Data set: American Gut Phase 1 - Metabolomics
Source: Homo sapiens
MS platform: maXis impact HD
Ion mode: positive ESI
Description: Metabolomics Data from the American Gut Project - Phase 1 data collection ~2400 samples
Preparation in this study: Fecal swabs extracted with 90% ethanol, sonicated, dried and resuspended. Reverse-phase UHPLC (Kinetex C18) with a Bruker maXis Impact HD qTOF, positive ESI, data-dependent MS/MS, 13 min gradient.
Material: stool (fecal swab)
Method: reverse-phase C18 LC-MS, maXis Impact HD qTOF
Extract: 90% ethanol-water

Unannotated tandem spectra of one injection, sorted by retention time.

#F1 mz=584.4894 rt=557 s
326.2708 25
327.2719 5
344.2804 4
581.4389 100
582.4412 53
582.5503 4

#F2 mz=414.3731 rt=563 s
98.1054 6
121.0992 6
123.1183 6
124.0894 6
133.0946 6
147.1267 8
149.1318 6
150.0638 20
151.0748 100
177.0919 18
189.1602 6
191.1021 12
205.1180 7
216.1952 6
235.0433 7
257.2261 8
412.3659 15
414.3718 89

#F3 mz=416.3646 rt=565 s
150.0664 15
151.0744 64
152.0792 8
177.0915 5
191.1074 14
205.1219 3
414.3759 3
416.3636 100

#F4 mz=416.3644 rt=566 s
123.0785 3
150.0667 9
151.0750 53
152.0796 5
177.0913 4
191.1059 12
205.1221 3
414.3711 3
416.3642 100

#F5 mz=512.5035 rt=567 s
98.9849 7
240.2720 6
242.2428 9
252.2692 14
253.2710 6
270.2807 25
271.2823 5
284.2914 7
288.2881 7
476.4547 4
476.4856 5
492.4763 16
493.4882 9
494.4919 80
495.4973 30
496.5055 5
510.3978 7
512.5065 100

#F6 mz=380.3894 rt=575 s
85.0986 4
87.0451 11
87.9292 5
135.1112 3
153.0881 3
179.1809 4
236.1696 4
261.1753 3
301.1698 3
320.0518 5
335.2871 5
364.8899 4
378.1420 3
380.3927 100

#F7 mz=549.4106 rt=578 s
81.0684 6
185.1010 6
233.1456 6
236.2378 9
250.2500 6
268.2583 8
280.2696 6
282.2866 6
338.2395 7
362.7842 5
381.3618 5
406.2951 10
432.4424 7
434.3392 6
531.4257 7
547.2839 5
547.3462 6
549.4067 100

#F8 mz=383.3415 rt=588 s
153.0513 9
172.0936 8
186.1008 6
187.1201 55
203.1269 5
229.1959 6
257.2204 11
261.1734 7
322.2043 7
338.3365 18
363.2862 7
381.2230 7
381.3299 22
383.3371 100

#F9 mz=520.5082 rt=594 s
236.2370 6
252.2716 8
256.2594 13
264.2674 100
265.2737 11
282.2776 13
502.4775 6
503.4994 5
520.5124 55

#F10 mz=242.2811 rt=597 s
85.1009 13
113.1298 10
114.1343 6
127.1430 12
178.1155 6
199.2238 8
240.2351 9
242.2812 100

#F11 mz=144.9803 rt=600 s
98.0211 5
121.9654 100
123.9587 5
131.9575 16
144.9816 45

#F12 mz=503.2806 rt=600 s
216.0637 6
264.2698 8
366.0248 6
457.2631 11
458.2865 14
459.2782 8
464.9696 6
478.4035 6
482.3913 7
485.4574 9
500.3812 9
500.4748 7
500.5231 5
501.1846 8
501.3359 12
501.3811 13
501.4871 5
503.2844 100

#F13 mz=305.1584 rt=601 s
80.0470 32
305.1549 100

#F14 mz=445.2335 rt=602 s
133.0796 6
139.0711 6
161.1213 6
166.0699 9
172.1096 5
175.1299 7
197.0718 6
209.0974 6
225.0401 7
291.6959 4
399.2356 15
400.2455 4
401.2554 4
401.3151 5
443.2992 36
443.3318 25
445.2397 100

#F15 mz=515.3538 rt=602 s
85.0341 6
121.0636 5
141.1277 5
142.1637 5
165.0748 4
201.9632 5
379.3079 4
397.3336 6
497.3934 5
501.2553 4
512.3191 6
512.3781 4
512.4924 5
513.3360 4
513.3851 5
513.5233 3
513.8068 5
515.3533 100

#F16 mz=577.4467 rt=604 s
157.1245 6
159.1185 6
206.1415 8
314.9838 5
365.2649 8
366.2623 8
387.9717 5
433.3240 8
443.6759 7
493.2575 6
493.4098 5
518.4149 5
547.6025 6
563.5262 5
574.3603 18
575.3663 19
575.4021 16
577.4406 100

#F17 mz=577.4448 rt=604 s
81.0307 3
115.0793 2
130.0901 2
177.1209 3
332.2974 3
343.1693 2
350.3448 3
365.2646 3
408.8824 3
433.3252 7
434.3477 3
505.3795 3
567.0359 3
574.4891 3
575.2427 4
575.3815 12
575.5273 3
577.4443 100

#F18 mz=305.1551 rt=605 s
80.0505 13
239.0811 14
305.1573 100

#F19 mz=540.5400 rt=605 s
81.0687 19
117.0679 9
201.1612 10
241.0674 19
252.2706 12
256.2655 32
265.2642 15
266.2843 13
270.2796 15
282.2785 24
284.2959 27
437.4027 10
522.5229 44
523.5416 38
537.2558 13
537.4416 12
538.5305 24
540.5331 100

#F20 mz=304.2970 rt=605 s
113.0601 4
118.0858 4
256.2257 3
261.1090 4
284.1740 3
304.3006 100

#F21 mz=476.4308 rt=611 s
98.9834 28
115.0533 10
299.0502 7
311.1371 8
439.0222 11
456.3814 6
473.3055 22
474.2998 9
474.4327 9
476.4238 100

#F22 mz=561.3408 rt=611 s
83.0844 22
124.0848 12
130.0835 13
161.1297 9
283.2818 10
322.3111 12
377.1826 12
399.2375 7
423.1858 8
515.3166 18
515.4630 12
516.3331 11
544.4495 13
547.3253 10
548.5222 8
558.4705 20
559.3845 100
559.5514 13

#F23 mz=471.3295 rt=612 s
115.0647 15
202.2065 10
284.1823 8
353.1703 9
400.3606 8
453.3075 7
466.0855 6
468.2752 14
468.4184 8
468.9334 6
469.1879 6
469.3513 12
469.4457 8
471.3294 100

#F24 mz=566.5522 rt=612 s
134.1069 5
231.1932 4
266.2849 5
282.2809 4
284.2941 25
285.2979 10
302.3097 9
433.1426 4
530.5448 5
548.5435 65
549.5438 15
550.5440 4
563.3209 9
563.3805 4
563.5197 7
564.4365 5
564.5182 6
566.5547 100

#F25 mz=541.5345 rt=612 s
87.0487 15
128.0725 12
200.2119 21
256.2646 44
266.2784 22
284.2952 65
285.3040 17
300.3069 11
398.3750 13
479.2269 11
504.5170 35
522.4561 17
522.5242 100
523.5289 60
524.4492 11
524.5344 15
538.5502 12
541.5426 72

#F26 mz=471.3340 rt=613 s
186.0171 4
240.1512 7
292.1947 5
316.3048 7
424.2647 6
427.2620 5
427.3860 4
469.3846 6
469.4319 4
471.3323 100

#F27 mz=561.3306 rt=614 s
87.0463 7
171.1385 6
175.1310 7
278.2874 4
289.2325 6
314.2937 5
379.1857 5
454.0655 4
470.3008 5
515.3077 7
558.4951 11
559.3797 77
559.4943 8
559.5482 9
561.3310 100

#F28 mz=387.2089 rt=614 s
163.1406 29
170.1642 30
205.0289 34
222.0635 41
341.1923 61
368.3353 26
369.1783 35
385.2520 100
385.3012 56
385.3383 17

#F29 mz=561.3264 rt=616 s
124.0896 7
125.0194 6
125.0922 8
168.0737 6
174.1282 7
282.2707 5
302.0568 5
393.2130 5
457.2747 8
505.3718 5
513.3453 5
516.3229 6
541.4094 6
542.4865 6
558.4902 9
559.3812 73
559.5087 7
561.3268 100

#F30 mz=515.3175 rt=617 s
96.0945 54
124.1186 35
199.1321 37
205.0246 44
283.0607 37
283.2652 70
367.1689 40
373.1630 40
395.1311 37
401.2184 68
404.9204 44
432.1697 39
456.2400 35
472.2285 49
512.5225 100
513.2432 58
513.4355 35
513.5138 44

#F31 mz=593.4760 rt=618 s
110.1099 12
157.1186 7
185.1319 9
246.2302 8
310.3134 9
327.3181 7
328.2863 8
339.3241 8
350.2887 12
447.2747 7
509.2930 9
590.3730 12
590.4122 10
590.5450 7
590.6501 7
591.3067 7
591.5927 14
593.4705 100

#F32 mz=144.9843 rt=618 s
121.9648 100
131.9595 21

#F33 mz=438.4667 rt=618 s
87.0429 7
94.0679 11
98.9828 26
116.9934 10
186.1879 6
191.0326 10
203.1275 24
233.2133 6
264.0927 6
268.2097 8
271.1133 6
369.1760 11
379.2448 6
405.4551 8
438.4687 100

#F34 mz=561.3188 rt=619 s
124.0820 5
155.1043 6
161.1299 8
165.1579 8
175.1333 7
214.1529 9
263.2477 5
276.1949 6
327.3342 7
469.3182 5
515.3099 6
545.5007 5
555.6876 9
558.3687 7
558.4905 8
559.3826 86
559.5269 13
561.3241 100

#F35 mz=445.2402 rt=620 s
262.1491 7
397.3352 12
399.2358 7
421.9728 7
442.4392 8
443.3012 12
443.3395 19
443.4301 8
445.2429 100

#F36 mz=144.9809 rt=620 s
121.9648 100
131.9617 14
144.9824 34

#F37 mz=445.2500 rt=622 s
89.0627 9
189.0923 11
197.0600 8
285.1349 10
352.6743 8
354.1803 11
365.2602 7
390.7166 18
399.2364 27
420.3274 5
443.1807 14
443.3286 33
445.2449 100

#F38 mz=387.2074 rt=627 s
146.9688 8
341.1789 6
342.1947 5
360.2113 12
368.3045 6
379.7160 7
384.2772 5
385.2573 23
387.2035 100

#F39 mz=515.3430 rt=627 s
283.2169 49
311.2904 29
343.3167 44
391.8508 46
469.3163 46
470.2203 37
473.9963 25
512.3861 49
512.5127 100
512.7863 41
513.3300 46
513.4404 40
513.5223 29

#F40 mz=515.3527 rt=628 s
133.0839 9
161.1070 10
177.0769 7
321.8163 11
343.3159 9
467.3751 9
469.3026 7
470.3359 6
512.3759 22
512.4193 8
512.4606 17
512.5229 10
512.9811 6
513.3363 5
513.3779 14
515.3559 100

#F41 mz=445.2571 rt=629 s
87.0410 37
123.1213 23
176.0724 32
187.0324 20
199.1719 32
234.2103 38
248.1215 36
250.1945 24
273.1471 28
371.4200 29
399.2370 100
400.2308 26
442.2856 34
442.3371 32
442.4044 46
442.4339 28
443.3334 60
443.3775 71

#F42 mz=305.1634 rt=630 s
303.1490 100

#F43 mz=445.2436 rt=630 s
118.0904 5
161.1272 5
245.2109 3
341.1979 4
353.1882 6
399.2272 8
423.4052 5
424.3981 5
442.3590 4
442.4154 3
443.2919 15
443.3347 13
445.2381 100
